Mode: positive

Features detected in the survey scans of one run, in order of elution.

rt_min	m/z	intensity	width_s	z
16.26	500.409	5.0e1	10	-
16.26	322.297	3.7e1	4	-
16.26	500.518	3.3e1	12	-
16.27	436.389	7.9e1	3	-
16.27	377.301	7.7e1	4	-
16.27	461.380	7.6e1	11	-
16.27	674.657	6.5e1	16	-
16.27	652.669	5.7e1	8	-
16.27	525.416	5.7e1	5	-
16.27	217.105	5.3e1	37	-
16.27	674.497	4.8e1	8	-
16.27	587.534	4.4e1	3	-
16.27	513.522	3.9e1	7	-
16.28	449.380	9.2e1	28	-
16.28	475.396	8.5e1	16	-
16.28	505.436	8.1e1	3	-
16.28	521.480	7.4e1	5	-
16.28	646.631	7.0e1	3	-
16.28	554.431	4.6e1	4	-
16.28	398.374	4.3e1	6	-
16.28	556.575	4.2e1	4	-
16.28	671.588	4.1e1	4	-
16.28	661.641	3.8e1	5	-
16.28	453.786	3.6e1	18	-
16.28	751.506	3.6e1	4	-
16.29	532.482	9.6e1	22	-
16.29	490.432	8.5e1	7	-
16.29	467.430	7.0e1	7	-
16.29	501.399	6.7e1	6	-
16.29	704.700	4.5e1	5	-
16.29	542.442	1.1e2	4	-
16.29	520.487	1.0e2	4	-
16.29	543.438	9.0e1	10	-
16.29	630.202	8.6e1	5	-
16.29	551.533	8.4e1	9	-
16.29	530.451	7.7e1	4	-
16.29	371.100	6.7e1	4	-
16.29	623.627	5.8e1	4	-
16.29	643.217	5.1e1	3	-
16.29	511.398	5.1e1	6	-
16.29	744.574	4.1e1	9	-
16.29	668.629	4.1e1	4	-
16.29	686.536	4.0e1	3	-
16.29	611.188	4.0e1	5	-
16.29	716.702	3.5e1	4	-
16.30	537.516	8.1e1	3	-
16.30	394.345	8.0e1	26	-
16.30	544.477	7.6e1	5	-
16.30	654.593	6.1e1	5	-
16.30	407.340	5.8e1	9	-
16.30	371.106	5.3e1	4	-
16.30	673.632	4.3e1	4	-
16.30	353.288	3.7e1	3	-
16.30	528.558	3.7e1	9	-
16.31	391.292	9.9e1	15	-
16.31	423.356	9.5e1	6	-
16.31	463.396	8.7e1	47	-
16.31	437.373	8.4e1	9	-
16.31	603.548	7.7e1	3	-
16.31	427.393	5.1e1	5	-
16.31	381.328	5.1e1	8	-
16.31	583.596	4.8e1	2	-
16.31	392.312	4.7e1	5	-
16.31	707.494	4.2e1	4	-
16.31	715.561	3.8e1	4	-
16.31	625.638	3.5e1	6	-
16.31	625.492	3.4e1	3	-
16.32	439.389	8.5e1	10	-
16.32	662.658	8.4e1	10	-
16.32	563.535	8.2e1	15	-
16.32	670.583	7.9e1	6	-
16.32	558.484	7.9e1	8	-
16.32	555.458	6.3e1	6	-
16.32	698.611	5.7e1	4	-
16.32	341.935	5.7e1	15	-
16.32	647.633	4.6e1	4	-
16.32	583.475	4.2e1	6	-
16.32	570.600	3.1e1	4	-
16.32	499.512	3.1e1	11	-
16.33	505.443	8.9e1	4	-
16.33	453.404	8.5e1	8	-
16.33	451.389	8.3e1	7	-
16.33	476.418	7.4e1	14	-
16.33	609.620	6.1e1	4	-
16.33	716.555	5.4e1	9	-
16.33	688.665	5.4e1	5	-
16.33	389.287	4.9e1	10	-
16.34	634.628	9.9e1	11	-
16.34	513.405	9.4e1	3	-
16.34	612.542	9.2e1	6	-
16.34	584.488	9.1e1	4	-
16.34	425.379	9.1e1	8	-
16.34	449.377	7.9e1	3	-
16.34	525.516	6.6e1	3	-
16.34	223.987	4.5e1	8	-
16.34	458.358	4.3e1	3	-
16.34	556.583	4.0e1	4	-
16.34	1008.748	3.9e1	4	-
16.34	595.506	3.8e1	4	-
16.35	492.450	9.2e1	5	-
16.35	450.402	8.7e1	4	-
16.35	605.572	8.7e1	9	-
16.35	503.428	8.5e1	6	-
16.35	650.648	8.3e1	9	-
16.35	656.553	8.2e1	6	-
16.35	638.278	6.7e1	4	-
16.35	484.484	5.0e1	4	-
16.35	365.289	4.7e1	5	-
16.35	623.634	4.6e1	6	-
16.35	692.698	4.2e1	6	-
16.35	574.528	1.1e2	18	-
16.35	483.399	9.1e1	4	-
16.35	964.718	8.8e1	5	-
16.35	481.436	8.2e1	3	-
16.35	103.958	7.1e1	67	-
16.35	746.565	6.9e1	8	1
16.35	638.649	6.7e1	5	-
16.35	969.673	6.0e1	7	-
16.35	336.302	5.7e1	9	-
16.35	631.602	5.4e1	9	-
16.35	627.508	4.6e1	4	-
16.35	673.289	4.6e1	4	-
16.35	970.692	4.4e1	6	-
16.35	678.273	3.5e1	7	-
16.36	664.670	6.4e1	8	-
16.36	647.619	5.4e1	3	-
16.36	635.629	5.2e1	7	-
16.36	554.442	5.1e1	3	-
16.36	568.456	5.0e1	5	-
16.36	645.249	4.6e1	4	-
16.36	672.652	4.6e1	6	-
16.36	689.279	4.4e1	3	-
16.36	605.280	4.1e1	3	-
16.36	654.265	3.9e1	4	-
16.36	985.646	3.4e1	5	-
16.36	718.710	3.3e1	4	-
16.36	596.484	3.1e1	4	-
16.37	616.470	1.1e2	19	-
16.37	601.501	1.0e2	8	-
16.37	447.364	9.5e1	16	-
16.37	623.291	8.9e1	5	-
16.37	498.504	6.7e1	6	-
16.37	368.310	5.4e1	13	-
16.37	460.374	5.2e1	4	-
16.37	444.354	5.1e1	7	-
16.37	105.956	4.6e1	12	-
16.37	569.594	4.3e1	6	-
16.37	891.685	3.7e1	6	-
16.37	704.699	3.7e1	8	-
16.38	582.591	1.0e2	7	-
16.38	513.415	9.1e1	4	-
16.38	634.617	8.9e1	8	-
16.38	488.406	6.5e1	3	-
16.38	486.389	5.5e1	7	-
16.38	652.666	5.3e1	5	1
16.38	414.400	3.6e1	6	-
16.39	602.562	1.1e2	13	-
16.39	466.423	9.9e1	7	-
16.39	596.610	9.4e1	6	-
16.39	412.387	5.4e1	17	-
16.39	678.678	5.4e1	3	-
16.39	500.416	5.0e1	7	-
16.39	456.384	3.7e1	4	-
16.39	687.653	3.3e1	5	-
16.39	663.467	3.3e1	3	-
16.40	588.542	1.1e2	9	-
16.40	926.621	9.4e1	5	-
16.40	628.559	9.4e1	6	-
16.40	925.650	8.5e1	8	-
16.40	662.651	8.2e1	6	-
16.40	567.565	7.8e1	10	-
16.40	595.604	6.1e1	11	-
16.40	419.346	6.1e1	6	-
16.40	474.395	5.4e1	13	-
16.40	660.498	5.0e1	4	-
16.40	642.554	9.7e1	4	-
16.40	530.459	8.3e1	6	-
16.40	473.369	8.0e1	5	-
16.40	581.580	7.8e1	15	-
16.40	658.630	6.3e1	9	-
16.40	409.360	5.5e1	8	-
16.40	352.302	5.3e1	10	-
16.40	934.705	5.3e1	8	-
16.40	672.635	5.2e1	5	-
16.40	471.365	4.8e1	4	-
16.40	878.685	4.7e1	4	-
16.40	682.617	4.5e1	4	-
16.40	513.518	4.1e1	6	-
16.40	723.502	3.1e1	4	-
16.40	704.711	3.1e1	5	-
16.40	102.073	3.1e1	7	-
16.41	560.512	1.1e2	21	-
16.41	636.636	9.4e1	24	-
16.41	455.388	9.2e1	4	-
16.41	593.582	9.1e1	8	-
16.41	685.529	8.7e1	9	-
16.41	422.369	8.5e1	15	-
16.41	598.506	7.5e1	5	-
16.41	543.444	7.4e1	4	-
16.41	498.509	7.4e1	3	-
16.41	698.608	6.4e1	5	-
16.41	516.436	5.6e1	5	-
16.41	355.291	5.2e1	6	-
16.41	927.611	4.7e1	3	-
16.41	561.419	4.4e1	6	-
16.41	941.622	4.3e1	3	-
16.41	569.586	4.2e1	3	-
16.41	382.346	4.2e1	4	-
16.41	170.986	3.4e1	7	-
16.41	142.098	3.1e1	6	-
16.42	443.339	8.1e1	6	-
16.42	624.634	7.4e1	9	-
16.42	686.528	6.8e1	5	-
16.42	669.564	4.8e1	3	-
16.42	389.282	4.8e1	10	-
16.42	405.326	3.9e1	3	-
16.42	556.582	3.8e1	5	-
16.43	582.598	1.1e2	5	1
16.43	182.981	1.1e2	14	-
16.43	881.626	1.1e2	8	1
16.43	646.626	8.6e1	13	-
16.43	521.473	8.4e1	10	-
16.43	493.436	7.9e1	6	-
16.43	461.375	7.8e1	5	-
16.43	595.593	7.8e1	7	-
16.43	273.170	7.3e1	17	-
16.43	425.381	7.0e1	4	-
16.43	790.595	7.0e1	22	-
16.43	585.484	6.6e1	7	-
16.43	555.574	5.9e1	8	-
16.43	897.602	5.4e1	6	-
16.43	420.357	5.0e1	20	-
16.43	223.992	3.4e1	6	-
16.44	527.433	1.1e2	9	-
16.44	491.418	9.7e1	8	-
16.44	506.463	9.3e1	16	-
16.44	421.356	7.7e1	9	-
16.44	462.396	7.6e1	8	-
16.44	541.442	7.1e1	8	-
16.44	446.349	7.0e1	8	-
16.44	621.595	6.8e1	3	-
16.44	429.316	6.6e1	3	-
16.44	890.674	5.6e1	8	-
16.44	398.368	5.3e1	7	-
16.44	539.426	5.1e1	4	-
16.44	672.524	4.8e1	2	-
16.44	371.279	4.4e1	5	-
16.44	597.608	4.3e1	6	-
16.44	732.570	4.2e1	6	-
16.44	583.502	4.1e1	3	-
16.45	558.486	8.5e1	7	-
16.45	660.637	7.8e1	12	-
16.45	644.606	7.7e1	11	-
16.45	610.624	7.6e1	5	-
16.45	586.451	7.0e1	4	-
16.45	397.344	6.8e1	9	-
16.45	434.372	6.3e1	26	-
16.45	291.254	5.5e1	16	-
16.45	654.588	5.4e1	9	-
16.45	381.324	4.9e1	5	-
16.45	384.359	4.9e1	18	-
16.45	403.296	4.4e1	3	-
16.45	494.809	4.3e1	4	-
16.46	366.319	1.0e2	27	-
16.46	492.449	9.8e1	7	-
16.46	616.458	8.0e1	7	-
16.46	448.378	7.0e1	6	-
16.46	533.475	5.6e1	4	-
16.46	688.672	4.3e1	7	-
16.46	470.462	4.1e1	4	-
16.46	570.593	3.8e1	9	-
16.46	487.378	9.3e1	14	-
16.46	509.479	8.1e1	18	-
16.46	553.546	8.0e1	10	-
16.46	433.349	6.8e1	8	-
16.46	846.659	6.0e1	8	1
16.46	515.417	5.6e1	5	-
16.46	610.192	4.8e1	5	-
16.47	837.597	1.1e2	8	1
16.47	579.557	1.0e2	4	-
16.47	616.578	9.8e1	15	-
16.47	656.548	8.4e1	4	-
16.47	517.436	7.1e1	3	-
16.47	663.477	5.0e1	3	-
16.47	569.589	4.8e1	3	-
16.47	402.292	4.7e1	8	-
16.47	791.587	4.2e1	6	-
16.47	759.596	4.0e1	7	-
16.47	675.660	3.5e1	6	-
16.48	335.280	1.1e2	17	-
16.48	540.547	1.1e2	28	-
16.48	357.262	1.1e2	9	-
16.48	508.483	1.0e2	7	-
16.48	505.439	8.8e1	12	-
16.48	545.450	8.3e1	9	-
16.48	544.465	8.3e1	7	-
16.48	591.554	7.9e1	5	-
16.48	613.516	6.9e1	3	-
16.48	555.449	6.4e1	4	-
16.48	644.483	6.2e1	7	-
16.48	609.608	6.1e1	6	-
16.48	794.584	5.8e1	6	-
16.48	660.510	4.9e1	3	-
16.48	635.634	4.8e1	4	-
16.48	803.619	4.7e1	6	-
16.48	751.549	4.3e1	4	-
16.48	417.304	3.7e1	3	-
16.49	573.434	1.1e2	6	-
16.49	465.406	9.7e1	4	-
16.49	477.404	9.2e1	7	-
16.49	436.383	8.6e1	3	-
16.49	467.431	7.4e1	5	-
16.49	498.501	6.5e1	37	-
16.49	609.619	6.0e1	5	-
16.49	627.513	5.7e1	6	-
16.50	496.479	1.1e2	10	-
16.50	617.495	1.0e2	4	-
16.50	581.570	8.3e1	5	-
16.50	607.593	8.2e1	3	-
16.50	802.634	7.7e1	8	-
16.50	479.432	7.6e1	4	-
16.50	553.443	6.0e1	7	-
16.50	539.447	6.0e1	7	-
16.50	535.500	5.4e1	3	-
16.50	715.582	5.1e1	3	-
16.50	665.482	4.6e1	12	-
16.50	663.659	4.3e1	17	-
16.50	483.465	4.3e1	5	-
16.51	648.638	8.6e1	9	-
16.51	543.439	8.4e1	8	-
16.51	380.320	8.4e1	4	-
16.51	610.613	8.0e1	5	-
16.51	758.606	7.6e1	6	-
16.51	501.416	7.3e1	6	-
16.51	577.549	6.8e1	5	-
16.51	809.549	6.3e1	5	-
16.51	674.654	5.9e1	3	-
16.51	664.668	5.9e1	7	-
16.51	678.694	4.7e1	5	-
16.51	336.295	4.2e1	6	-
16.51	349.293	4.1e1	7	-
16.51	489.411	9.4e1	4	-
16.51	584.488	8.7e1	4	-
16.51	422.370	8.4e1	4	-
16.51	473.377	8.0e1	7	-
16.51	518.459	8.0e1	17	-
16.51	397.336	7.7e1	3	-
16.51	504.436	7.2e1	6	-
16.51	765.527	7.2e1	6	-
16.51	540.438	6.4e1	5	-
16.51	640.556	6.4e1	7	-
16.51	421.350	6.3e1	18	-
16.51	500.411	5.2e1	4	-
16.51	610.518	5.0e1	7	-
16.51	690.699	4.8e1	11	-
16.51	625.635	4.2e1	4	-
16.51	611.630	3.8e1	8	-
16.51	384.356	3.7e1	12	-
16.51	804.603	3.5e1	4	-
16.51	284.297	3.2e1	5	-
16.52	749.541	1.1e2	9	1
16.52	534.498	1.1e2	23	-
16.52	646.613	9.2e1	5	-
16.52	499.399	8.6e1	11	-
16.52	714.585	8.4e1	9	-
16.52	453.408	7.5e1	6	-
16.52	502.428	5.5e1	6	-
16.52	382.339	5.1e1	7	-
16.52	722.506	4.1e1	6	-
16.52	666.683	4.1e1	5	-
16.52	732.549	3.4e1	5	-
16.52	251.181	3.2e1	5	-
16.53	615.494	1.0e2	4	-
16.53	449.381	9.8e1	8	-
16.53	569.471	5.3e1	4	-
16.53	403.295	5.0e1	6	-
16.53	649.642	4.5e1	11	-
16.53	597.613	3.9e1	7	-
16.53	353.291	3.2e1	6	-
16.54	423.353	9.8e1	7	-
16.54	515.428	8.0e1	25	-
16.54	652.669	5.4e1	8	-
16.54	672.645	4.5e1	4	-
16.54	457.356	4.3e1	6	-
16.54	142.099	3.7e1	10	-
16.54	341.937	3.3e1	5	-
16.55	705.520	1.0e2	6	-
16.55	475.395	7.7e1	21	-
16.55	544.473	6.9e1	4	-
16.55	555.458	6.5e1	9	-
16.55	549.522	6.1e1	5	-
16.55	674.665	6.0e1	4	-
16.55	750.538	5.5e1	4	-
16.55	511.394	5.4e1	2	-
16.55	555.565	4.9e1	3	-
16.55	474.402	4.8e1	3	-
16.56	462.397	6.5e1	4	-
16.56	533.484	6.1e1	18	-
16.57	531.430	1.1e2	15	-
16.57	449.377	9.9e1	7	-
